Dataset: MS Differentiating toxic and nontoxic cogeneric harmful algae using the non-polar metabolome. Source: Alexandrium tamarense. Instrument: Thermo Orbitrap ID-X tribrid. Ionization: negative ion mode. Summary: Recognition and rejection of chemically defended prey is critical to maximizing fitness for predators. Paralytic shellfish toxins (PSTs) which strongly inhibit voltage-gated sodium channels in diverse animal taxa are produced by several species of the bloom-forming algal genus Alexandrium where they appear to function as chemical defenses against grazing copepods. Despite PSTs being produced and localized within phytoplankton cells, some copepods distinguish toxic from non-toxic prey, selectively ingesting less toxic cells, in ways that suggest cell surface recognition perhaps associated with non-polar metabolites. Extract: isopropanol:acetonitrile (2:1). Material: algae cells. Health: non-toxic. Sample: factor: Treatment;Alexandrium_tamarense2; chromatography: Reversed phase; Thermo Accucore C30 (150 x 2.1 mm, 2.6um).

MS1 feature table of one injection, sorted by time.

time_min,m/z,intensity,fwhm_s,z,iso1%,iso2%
4.46,985.519,1.2e6,8,1,71,-
4.46,1185.994,3.9e5,6,1,80,45
4.46,1141.971,2.1e5,3,1,94,-
4.46,1169.044,1.9e5,4,-,-,-
4.46,677.547,6.5e5,5,1,36,22
4.46,751.645,3.6e5,3,-,-,-
4.46,746.488,3.2e5,7,-,-,-
4.46,915.546,3.0e5,5,1,48,-
4.46,689.547,2.7e5,5,1,70,-
4.46,1286.032,2.4e5,6,1,67,-
4.47,1337.026,7.6e5,4,1,90,49
4.47,1213.984,4.1e5,3,1,95,-
4.47,688.425,3.3e5,3,-,-,-
4.47,1125.680,3.2e5,4,1,70,-
4.47,689.511,2.6e5,4,-,-,-
4.47,1153.050,1.8e5,6,-,-,-
4.47,877.751,1.7e5,22,-,-,-
4.47,1201.745,1.6e5,2,-,-,-
4.48,678.612,1.1e6,28,1,21,-
4.48,798.537,9.0e5,5,1,46,15
4.48,987.525,2.9e5,7,-,-,-
4.48,841.521,2.9e5,3,-,-,-
4.48,833.724,2.9e5,17,-,-,-
4.48,837.529,2.7e5,3,-,-,-
4.48,778.665,2.5e5,35,-,-,-
4.48,830.592,2.3e5,3,-,-,-
4.48,485.274,2.1e5,2,-,-,-
4.48,630.487,2.0e5,3,-,-,-
4.48,706.436,1.8e5,4,-,-,-
4.48,565.547,1.7e5,18,-,-,-
4.48,891.766,1.7e5,20,-,-,-
4.48,769.547,1.6e5,8,-,-,-
4.49,649.614,1.1e6,7,1,48,-
4.49,439.252,9.9e5,3,1,22,-
4.49,791.677,4.9e5,14,1,51,-
4.49,928.834,4.2e5,4,1,43,-
4.49,805.693,4.0e5,6,-,-,-
4.49,807.672,3.1e5,12,1,60,-
4.49,819.709,2.8e5,12,-,-,-
4.49,764.649,2.7e5,20,-,-,-
4.49,731.522,2.7e5,4,-,-,-
4.49,779.677,2.6e5,18,1,65,-
4.49,762.670,2.0e5,22,-,-,-
4.49,905.746,1.9e5,9,-,-,-
4.49,877.714,1.9e5,12,-,-,-
4.49,748.654,1.8e5,53,-,-,-
4.49,863.735,1.6e5,20,1,67,-
4.50,793.514,4.3e5,5,-,-,-
4.50,505.352,3.1e5,3,-,-,-
4.50,821.688,3.1e5,13,-,-,-
4.50,721.672,2.9e5,25,1,68,-
4.50,765.483,2.8e5,3,-,-,-
4.50,831.709,2.4e5,8,-,-,-
4.50,683.489,2.4e5,4,-,-,-
4.50,707.656,2.1e5,18,1,58,-
4.50,723.614,1.9e5,9,-,-,-
4.50,863.698,1.9e5,9,1,54,-
4.50,865.714,1.8e5,10,1,68,-
4.50,893.745,1.8e5,8,-,-,-
4.50,903.636,1.7e5,4,-,-,-
4.50,794.660,1.7e5,12,1,61,-
4.51,586.505,1.0e6,4,1,39,-
4.51,735.651,9.3e5,15,1,44,16
4.51,703.563,8.6e5,4,1,39,16
4.51,647.444,6.7e5,5,1,63,44
4.51,733.635,5.4e5,15,1,47,-
4.51,749.666,5.4e5,8,1,44,-
4.51,692.628,4.2e5,22,1,24,-
4.51,751.646,3.5e5,4,-,-,-
4.51,835.703,3.2e5,8,1,57,-
4.51,737.630,2.7e5,4,-,-,-
4.51,771.451,2.5e5,2,-,-,-
4.51,765.662,2.5e5,13,1,75,-
4.51,834.728,2.3e5,9,1,80,-
4.51,821.724,2.3e5,25,1,51,-
4.51,634.585,2.2e5,10,-,-,-
4.51,819.672,2.0e5,36,-,-,-
4.51,763.609,1.9e5,3,-,-,-
4.51,907.761,1.8e5,11,-,-,-
4.51,861.719,1.8e5,7,-,-,-
4.51,707.583,1.7e5,10,-,-,-
4.51,609.510,1.6e5,14,-,-,-
4.52,739.516,5.5e5,3,1,54,-
4.52,844.595,5.2e5,4,1,49,-
4.52,691.563,4.0e5,6,-,-,-
4.52,761.667,3.8e5,30,-,-,-
4.52,717.640,2.9e5,12,-,-,-
4.52,793.693,2.6e5,7,-,-,-
4.52,849.719,2.5e5,16,1,67,-
4.52,847.703,2.1e5,29,1,62,-
4.52,803.714,2.0e5,41,-,-,-
4.52,807.708,2.0e5,7,-,-,-
4.52,1023.571,1.9e5,6,1,102,-
4.52,933.538,1.8e5,4,-,-,-
4.53,293.176,4.1e5,14,-,-,-
4.53,705.531,4.1e5,5,1,61,-
4.53,659.598,2.9e5,6,-,-,-
4.53,789.698,2.3e5,9,1,53,-
4.53,425.364,2.0e5,4,-,-,-
4.53,820.712,1.8e5,15,-,-,-
4.54,704.547,1.0e6,5,1,45,10
4.54,829.563,4.0e5,5,1,52,-
4.54,577.556,3.8e5,8,-,-,-
4.54,723.651,2.8e5,18,-,-,-
4.54,1485.102,2.7e5,5,1,106,53
4.54,674.468,2.7e5,6,-,-,-
4.54,717.579,2.7e5,6,1,36,-
4.54,449.166,2.5e5,5,-,-,-
4.54,1244.937,1.7e5,4,-,-,-
4.55,675.465,9.8e5,6,1,41,-
4.55,481.463,9.3e5,8,1,37,-
4.55,631.458,5.6e5,5,1,48,-
4.55,495.479,5.6e5,6,1,38,-
4.55,1099.273,5.2e5,4,1,96,72
4.55,875.553,5.2e5,4,1,50,-
4.55,1385.071,4.3e5,4,1,87,52
4.55,940.613,3.7e5,6,1,71,30
4.55,841.656,2.8e5,6,1,52,-
4.55,753.531,2.2e5,5,-,-,-
4.55,639.484,1.8e5,6,-,-,-
4.55,451.163,1.8e5,4,-,-,-
4.56,1269.950,6.1e5,6,1,96,41
4.56,763.682,6.0e5,10,1,39,-
4.56,1297.942,3.5e5,6,1,74,39
4.56,1601.225,2.0e5,3,-,-,-
4.57,840.582,4.0e5,6,1,58,-
4.57,1323.941,1.8e5,4,1,96,-
4.57,893.630,1.6e5,13,-,-,-
4.57,555.441,9.8e5,6,1,35,9
4.57,551.506,5.0e5,10,-,-,-
4.57,953.651,2.9e5,4,1,74,-
4.57,689.609,2.5e5,9,-,-,-
4.57,553.449,1.9e5,6,-,-,-
4.58,566.478,4.8e5,4,1,46,-
4.58,788.545,3.7e5,4,1,52,-
4.59,549.490,9.2e5,9,1,45,10
4.59,800.590,9.2e5,6,1,50,14
4.59,681.542,4.0e5,5,1,53,-
4.59,1501.139,2.1e5,3,1,99,-
4.60,509.459,1.1e6,28,1,41,-
4.60,576.499,4.2e5,4,1,42,-
4.60,552.509,1.9e5,9,-,-,-
4.60,816.540,1.6e5,4,-,-,-
4.61,763.514,7.8e5,4,1,47,30
4.61,691.624,7.8e5,29,-,-,-
4.61,774.574,5.0e5,3,1,53,-
4.61,780.599,3.8e5,5,1,63,-
4.61,887.520,2.9e5,4,1,55,-
4.61,683.489,2.6e5,6,-,-,-
4.61,737.667,2.3e5,16,1,49,-
4.61,690.492,2.2e5,6,-,-,-
4.61,1502.087,1.9e5,3,1,56,51
4.61,818.556,1.7e5,4,-,-,-
4.62,879.578,5.7e5,5,1,55,22
4.62,793.693,2.2e5,10,-,-,-
4.63,707.558,7.0e5,9,-,-,-
4.63,798.610,5.9e5,4,1,44,14
4.63,742.563,5.4e5,5,1,58,-
4.63,783.521,5.0e5,4,1,57,-
4.63,612.476,2.7e5,4,1,42,35
4.63,736.483,1.8e5,6,-,-,-
4.64,665.609,1.1e6,9,1,51,14
4.64,647.598,5.4e5,36,1,45,-
4.64,844.571,4.1e5,4,1,48,-
4.64,842.556,3.7e5,5,1,42,-
4.64,774.529,2.4e5,4,1,56,-
4.65,824.553,7.8e5,4,1,51,11
4.65,727.496,5.8e5,6,1,52,-
4.65,827.528,2.1e5,4,1,47,-
4.65,901.567,2.1e5,4,1,55,-
4.65,726.500,1.6e5,4,-,-,-
4.66,759.521,1.1e6,4,1,51,-
4.66,703.496,5.4e5,4,1,40,-
4.66,603.515,4.0e5,4,-,-,-
4.66,749.492,2.6e5,6,1,62,44
4.67,644.493,7.7e5,6,1,54,-
4.67,802.531,4.4e5,3,-,-,-
4.67,708.561,3.6e5,9,-,-,-
4.67,873.498,2.4e5,5,1,82,-
4.68,702.508,5.8e5,6,1,48,-
4.68,780.509,2.9e5,4,1,38,-
4.68,843.672,2.6e5,8,-,-,-
4.69,689.584,1.8e5,5,-,-,-
4.69,743.532,2.0e5,4,1,44,67
4.70,1252.044,7.2e5,3,1,82,50
4.70,674.517,5.1e5,4,1,50,15
4.70,751.693,5.0e5,6,1,52,-
4.70,1214.026,3.7e5,3,1,86,-
4.70,1074.621,3.3e5,6,1,68,-
4.70,1110.965,2.4e5,3,1,81,-
4.70,1337.097,1.7e5,3,1,73,-
4.70,951.513,1.7e5,5,-,-,-
4.71,692.547,1.1e6,5,1,45,13
4.71,600.453,1.0e6,4,1,31,-
4.71,733.574,6.7e5,5,1,61,-
4.71,1097.879,4.6e5,3,1,71,-
4.71,1039.566,3.5e5,6,1,78,30
4.71,677.515,3.0e5,4,1,29,-
4.71,760.504,2.2e5,4,-,-,-
4.71,818.591,1.8e5,2,-,-,-
